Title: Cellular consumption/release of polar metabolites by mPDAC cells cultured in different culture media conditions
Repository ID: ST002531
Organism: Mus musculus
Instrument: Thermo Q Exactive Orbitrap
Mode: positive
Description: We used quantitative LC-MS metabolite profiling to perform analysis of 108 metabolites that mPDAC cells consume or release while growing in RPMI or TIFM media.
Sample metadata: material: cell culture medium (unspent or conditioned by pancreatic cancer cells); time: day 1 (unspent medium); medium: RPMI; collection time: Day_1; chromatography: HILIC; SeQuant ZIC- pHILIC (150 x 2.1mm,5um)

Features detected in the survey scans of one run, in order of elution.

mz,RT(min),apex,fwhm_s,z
70.637,9.35,9.6e4,9,-
449.061,9.35,8.9e4,5,-
201.137,9.37,3.1e5,11,-
259.141,9.37,2.8e5,16,-
106.069,9.37,2.8e5,8,-
86.066,9.37,2.1e5,13,-
423.998,9.37,1.6e5,7,-
463.987,9.37,1.4e5,8,-
82.053,9.39,6.2e5,8,-
120.071,9.39,5.0e5,7,-
164.102,9.39,4.6e5,12,-
184.079,9.39,4.1e5,19,-
121.063,9.39,3.2e5,9,-
169.134,9.39,3.0e5,33,-
358.198,9.39,2.6e5,9,-
193.134,9.39,2.4e5,96,-
553.929,9.39,2.0e5,7,-
380.049,9.39,1.9e5,14,-
159.497,9.39,1.9e5,13,-
310.311,9.39,1.4e5,16,-
130.864,9.39,1.1e5,8,-
95.061,9.41,3.3e5,20,-
268.103,9.41,2.6e5,16,-
485.012,9.41,1.6e5,8,-
74.229,9.41,1.4e5,12,-
117.451,9.41,1.1e5,6,-
87.603,9.41,9.1e4,7,-
156.058,9.43,6.0e5,14,-
638.224,9.43,4.1e5,15,-
156.090,9.43,3.9e5,12,-
156.093,9.43,3.2e5,15,-
310.208,9.43,2.8e5,13,-
248.124,9.43,2.6e5,16,-
100.112,9.43,1.6e5,11,-
150.386,9.43,1.6e5,9,-
224.322,9.43,1.4e5,8,-
506.439,9.43,1.4e5,9,-
77.766,9.43,1.3e5,11,-
85.211,9.43,1.2e5,21,-
132.102,9.45,4.9e5,15,-
168.096,9.45,1.8e5,16,-
301.950,9.45,1.7e5,12,-
85.058,9.45,1.4e5,6,-
141.667,9.45,1.2e5,14,-
225.145,9.45,1.2e5,14,-
271.359,9.45,1.1e5,6,-
82.053,9.46,6.3e5,8,-
156.066,9.46,6.1e5,12,-
454.187,9.46,5.8e5,14,-
344.115,9.46,5.7e5,12,-
156.098,9.46,5.5e5,11,-
300.169,9.46,4.2e5,13,-
424.105,9.46,3.8e5,8,-
186.107,9.46,3.5e5,24,-
181.100,9.46,3.0e5,16,-
250.890,9.46,2.4e5,15,-
256.784,9.46,1.9e5,9,-
78.775,9.46,1.2e5,11,-
320.167,9.48,5.8e5,18,-
323.154,9.48,3.6e5,13,-
264.119,9.48,2.4e5,11,-
267.135,9.48,2.2e5,12,-
453.190,9.48,1.9e5,12,-
257.150,9.48,1.9e5,34,-
97.533,9.48,1.7e5,19,-
85.208,9.48,1.6e5,19,-
75.805,9.48,1.4e5,13,-
74.225,9.48,1.2e5,19,-
292.134,9.50,3.9e5,11,-
242.144,9.50,3.2e5,15,-
364.986,9.50,2.5e5,14,-
152.945,9.50,1.9e5,14,-
106.000,9.50,1.9e5,21,-
286.161,9.50,1.7e5,8,-
73.917,9.50,1.3e5,16,-
90.042,9.50,1.2e5,6,-
115.956,9.50,1.1e5,18,-
94.340,9.50,1.0e5,11,-
331.112,9.52,4.2e5,11,-
391.285,9.52,3.5e5,18,-
236.099,9.52,2.9e5,12,-
261.122,9.52,2.9e5,29,-
136.043,9.52,2.7e5,32,-
350.417,9.52,2.5e5,16,-
213.094,9.52,2.2e5,26,-
865.332,9.52,2.2e5,14,-
127.007,9.52,2.1e5,7,-
287.219,9.52,2.1e5,19,-
210.043,9.52,2.0e5,9,-
76.076,9.52,1.9e5,24,-
369.115,9.52,1.8e5,13,-
115.979,9.52,1.8e5,12,-
107.608,9.52,1.7e5,16,-
102.889,9.52,1.5e5,16,-
75.486,9.52,1.4e5,6,-
119.962,9.52,1.3e5,11,-
191.111,9.54,3.8e5,32,-
135.096,9.54,2.8e5,6,-
370.198,9.54,2.6e5,12,-
329.140,9.54,1.8e5,7,-
84.881,9.54,1.0e5,18,-
70.637,9.54,1.0e5,7,-
320.115,9.56,6.8e5,9,-
270.166,9.56,3.5e5,11,-
335.126,9.56,3.3e5,5,-
159.555,9.56,3.2e5,5,-
77.281,9.56,1.9e5,12,-
89.217,9.56,1.7e5,16,-
245.084,9.56,1.4e5,13,-
80.151,9.56,1.3e5,18,-
90.055,9.58,6.6e5,13,-
500.179,9.58,5.3e5,12,-
92.062,9.58,5.0e5,13,-
274.112,9.58,2.1e5,7,-
92.482,9.58,1.9e5,22,-
188.507,9.58,1.6e5,6,-
383.117,9.60,5.2e5,29,-
132.045,9.60,4.3e5,6,-
497.180,9.60,3.8e5,11,-
424.146,9.60,3.8e5,8,-
308.029,9.60,2.7e5,16,-
244.087,9.62,4.5e5,9,-
397.123,9.62,4.3e5,15,-
225.087,9.62,3.1e5,12,-
159.562,9.62,2.1e5,13,-
461.178,9.62,1.8e5,6,-
260.173,9.64,5.4e5,13,-
292.123,9.64,3.9e5,14,-
185.131,9.64,3.2e5,7,-
292.152,9.64,3.1e5,6,-
145.050,9.64,3.0e5,23,-
212.114,9.64,2.6e5,8,-
407.076,9.64,2.6e5,13,-
400.245,9.64,2.6e5,31,-
469.080,9.64,2.5e5,27,-
281.031,9.64,2.5e5,9,-
145.097,9.64,1.8e5,28,-
229.130,9.64,1.7e5,8,-
495.077,9.66,3.8e5,27,-
392.167,9.66,3.6e5,20,-
209.073,9.66,2.0e5,9,-
225.157,9.68,6.5e5,12,-
127.039,9.68,1.8e5,25,-
214.100,9.70,3.3e5,34,-
146.981,9.70,2.7e5,22,-
424.006,9.72,3.0e5,25,-
159.556,9.74,6.5e5,5,-
515.191,9.74,4.0e5,7,-
204.118,9.74,3.0e5,23,-
130.042,9.76,6.4e5,9,-
523.464,9.76,4.6e5,7,-
463.987,9.78,4.8e5,9,-
115.991,9.78,4.1e5,16,-
74.227,9.78,4.1e5,18,-
216.327,9.78,3.9e5,5,-
85.191,9.78,2.6e5,9,-
97.533,9.78,2.2e5,8,-
120.102,9.80,6.2e5,48,-
256.782,9.80,5.7e5,19,-
586.855,9.80,4.8e5,16,-
232.650,9.80,4.6e5,13,-
147.105,9.80,4.5e5,8,-
152.075,9.80,4.2e5,8,-
82.647,9.80,3.4e5,9,-
74.230,9.80,3.1e5,8,-
71.804,9.80,2.6e5,6,-
75.032,9.82,6.7e5,18,-
668.207,9.82,6.3e5,15,2
149.337,9.82,5.9e5,11,-
667.201,9.82,4.9e5,11,-
138.048,9.82,4.7e5,16,-
128.709,9.82,4.4e5,16,-
85.261,9.82,4.2e5,18,-
85.212,9.82,4.2e5,6,-
192.273,9.82,4.1e5,18,-
237.908,9.82,4.1e5,15,-
360.174,9.82,4.1e5,18,-
90.043,9.82,3.6e5,12,-
184.731,9.82,3.6e5,25,-
99.431,9.82,3.5e5,18,-
87.603,9.82,3.4e5,11,-
123.886,9.82,3.0e5,9,-
75.486,9.82,3.0e5,18,-
384.584,9.84,5.6e5,15,-
350.413,9.84,5.5e5,14,-
250.887,9.84,5.2e5,16,-
340.668,9.84,5.2e5,9,-
85.029,9.84,4.9e5,6,-
165.625,9.84,4.6e5,11,-
271.361,9.84,4.5e5,8,-
119.328,9.84,4.4e5,18,-
162.562,9.84,4.2e5,16,-
74.852,9.84,4.1e5,14,-
211.764,9.84,4.1e5,18,-
104.427,9.84,4.1e5,19,-
464.281,9.84,4.0e5,12,-
206.259,9.84,3.9e5,19,-
138.052,9.84,3.8e5,18,-
97.533,9.84,3.7e5,14,-
117.451,9.84,3.4e5,19,-
103.912,9.84,3.3e5,12,-
260.823,9.84,3.2e5,9,-
93.018,9.84,2.9e5,18,-
105.085,9.86,6.3e5,15,-
151.110,9.86,5.5e5,9,-
159.502,9.86,5.1e5,11,-
98.830,9.86,5.0e5,16,-
167.055,9.86,4.7e5,15,-
312.401,9.86,4.7e5,15,-
188.445,9.86,4.6e5,16,-
115.994,9.86,4.4e5,13,-
85.210,9.86,4.4e5,12,-
168.776,9.86,4.3e5,16,-
144.157,9.86,4.0e5,16,-
173.116,9.86,3.9e5,18,-
108.151,9.86,3.9e5,16,-
125.920,9.86,3.8e5,16,-
506.434,9.86,3.8e5,16,-
106.000,9.86,3.7e5,13,-
121.901,9.86,3.6e5,8,-
74.224,9.86,3.6e5,9,-
85.052,9.86,3.6e5,9,-
138.003,9.86,3.5e5,14,-
167.680,9.86,3.5e5,26,-
86.032,9.86,3.4e5,14,-
78.100,9.86,3.3e5,14,-
88.810,9.86,3.3e5,18,-
74.242,9.86,2.9e5,19,-
115.957,9.86,2.9e5,18,-
72.699,9.86,2.8e5,12,-
469.813,9.88,6.8e5,14,-
294.445,9.88,6.7e5,14,-
271.445,9.88,5.5e5,8,-
92.482,9.88,5.1e5,18,-
74.222,9.88,4.7e5,12,-
109.809,9.88,4.7e5,18,-
98.824,9.88,4.7e5,15,-
176.483,9.88,4.5e5,11,-
85.208,9.88,4.3e5,15,-
245.197,9.88,4.3e5,19,-
264.962,9.88,4.2e5,18,-
485.010,9.88,3.5e5,13,-
130.864,9.88,3.5e5,15,-
638.338,9.88,3.4e5,14,-
115.951,9.88,3.3e5,13,-
98.952,9.88,3.2e5,11,-
96.145,9.88,3.2e5,13,-
121.251,9.88,3.1e5,21,-
74.218,9.88,3.0e5,9,-
85.204,9.88,2.9e5,11,-
86.420,9.88,2.9e5,24,-
93.455,9.88,2.8e5,13,-
78.775,9.88,2.5e5,15,-
159.618,9.90,6.7e5,14,-
662.500,9.90,6.6e5,8,-
343.098,9.90,6.0e5,14,-
130.011,9.90,5.5e5,13,-
133.074,9.90,5.3e5,14,-
98.826,9.90,5.2e5,14,-
221.039,9.90,4.8e5,14,-
301.950,9.90,4.6e5,16,-
115.618,9.90,4.6e5,15,-
216.327,9.90,4.5e5,8,-
411.561,9.90,4.2e5,14,-
197.555,9.90,4.2e5,18,-
275.096,9.90,4.1e5,12,-
136.105,9.90,4.1e5,18,-
395.815,9.90,3.6e5,20,-
89.217,9.90,3.6e5,18,-
158.611,9.90,3.6e5,16,-
206.245,9.90,3.5e5,15,-
84.881,9.90,3.5e5,11,-
152.945,9.90,3.4e5,20,-
437.021,9.90,3.4e5,21,-
261.057,9.90,3.4e5,12,-
79.115,9.90,3.3e5,19,-
88.800,9.90,3.3e5,9,-
73.610,9.90,3.2e5,13,-
102.889,9.90,3.1e5,14,-
350.419,9.92,5.3e5,19,-
159.499,9.92,4.8e5,20,-
99.055,9.92,4.4e5,27,-
224.337,9.92,4.2e5,8,-
206.253,9.92,4.2e5,11,-
107.608,9.92,3.8e5,18,-
463.954,9.92,3.2e5,11,-
98.002,9.92,2.7e5,14,-
315.199,9.93,6.3e5,16,-
523.469,9.93,5.6e5,11,-
250.890,9.93,5.4e5,12,-
132.057,9.93,4.8e5,8,-
79.804,9.93,2.3e5,9,-
85.048,9.95,6.5e5,9,-
147.041,9.95,5.4e5,18,-
271.363,9.95,3.4e5,7,-
137.072,9.95,3.2e5,9,-
170.062,9.95,2.7e5,23,-
147.125,9.97,6.3e5,6,-
257.045,9.97,5.3e5,11,-
85.223,9.97,2.8e5,5,-
74.235,9.97,2.2e5,6,-
261.080,9.99,6.1e5,7,-
87.056,9.99,4.6e5,12,-
214.100,9.99,3.2e5,6,-
130.026,9.99,1.9e5,7,-
151.008,10.01,6.6e5,22,-
166.098,10.01,3.8e5,34,-
355.369,10.01,3.4e5,317,-
181.128,10.01,2.4e5,11,-
241.155,10.03,4.6e5,393,-
116.035,10.03,3.8e5,7,-
164.121,10.03,3.0e5,9,-
128.023,10.03,2.5e5,11,-
165.114,10.03,2.5e5,20,-
116.071,10.03,2.1e5,58,-
132.077,10.03,1.6e5,9,-
424.107,10.05,4.0e5,8,-
432.239,10.05,3.9e5,152,-
134.058,10.05,3.4e5,9,-
179.084,10.05,2.8e5,9,-
110.072,10.05,2.8e5,23,-
876.883,10.05,2.7e5,8,-
464.247,10.05,1.9e5,9,-
224.319,10.05,1.6e5,6,-
250.093,10.07,6.1e5,14,-
130.040,10.07,4.3e5,8,-
318.131,10.07,3.0e5,9,-
128.071,10.09,6.6e5,68,-
196.092,10.09,3.4e5,11,-
335.093,10.09,2.4e5,6,-
191.111,10.09,2.3e5,14,-
159.057,10.09,2.2e5,8,-
307.027,10.09,1.9e5,7,-
209.171,10.09,1.8e5,13,-
302.072,10.09,1.7e5,7,-
193.134,10.11,2.0e5,19,-
283.122,10.11,1.3e5,7,-
192.035,10.11,1.3e5,7,-
176.103,10.13,5.9e5,12,-
219.077,10.13,5.3e5,7,-
172.990,10.13,4.7e5,13,-
152.048,10.13,3.9e5,18,-
129.066,10.13,3.3e5,25,-
130.065,10.13,3.1e5,8,-
214.017,10.13,1.5e5,10,-
163.094,10.13,9.4e4,10,-
90.055,10.13,8.9e4,15,-
151.048,10.15,2.6e5,19,-
107.081,10.15,1.9e5,13,-
184.109,10.15,8.5e4,8,-
85.212,10.15,8.2e4,6,-
177.025,10.17,2.4e5,12,-
286.153,10.17,1.7e5,14,-
128.954,10.17,1.7e5,7,-
180.045,10.17,9.3e4,12,-
142.098,10.17,7.8e4,12,-
102.128,10.17,7.3e4,10,-
91.058,10.19,4.3e5,10,-
144.066,10.19,3.0e5,37,-
244.080,10.19,2.7e5,12,-
103.087,10.19,1.4e5,15,-
341.052,10.19,1.1e5,12,-
424.009,10.19,9.2e4,7,-
227.125,10.21,5.0e5,20,-
90.074,10.21,3.2e5,12,-
248.135,10.21,2.5e5,18,-
261.122,10.21,2.3e5,18,-
191.041,10.21,2.2e5,14,-
370.220,10.21,1.0e5,12,-
130.046,10.23,5.7e5,8,-
168.097,10.23,2.2e5,14,-
210.098,10.23,2.0e5,7,-
226.181,10.23,9.6e4,7,-
347.261,10.23,9.3e4,8,-
108.055,10.23,9.0e4,14,-
318.124,10.25,4.9e5,12,-
207.125,10.25,4.6e5,223,-
210.138,10.25,4.2e5,11,-
150.014,10.25,2.7e5,12,-
209.134,10.25,2.5e5,12,-
181.091,10.25,1.3e5,13,-
186.124,10.25,8.5e4,12,-
202.069,10.25,6.8e4,8,-
153.024,10.27,2.8e5,11,-
175.119,10.27,1.9e5,15,-
143.082,10.27,1.6e5,63,-
115.088,10.27,1.6e5,26,-
204.111,10.27,1.2e5,13,-
340.107,10.27,1.1e5,6,-
299.115,10.27,8.3e4,7,-
157.074,10.29,3.1e5,30,-
314.134,10.29,1.4e5,6,-
126.055,10.29,1.2e5,36,-
108.057,10.31,3.4e5,11,-
120.102,10.31,3.2e5,159,-
283.209,10.31,2.0e5,17,-
88.040,10.31,1.9e5,14,-
247.141,10.31,1.6e5,14,-
243.062,10.31,1.5e5,9,-
255.187,10.31,1.4e5,13,-
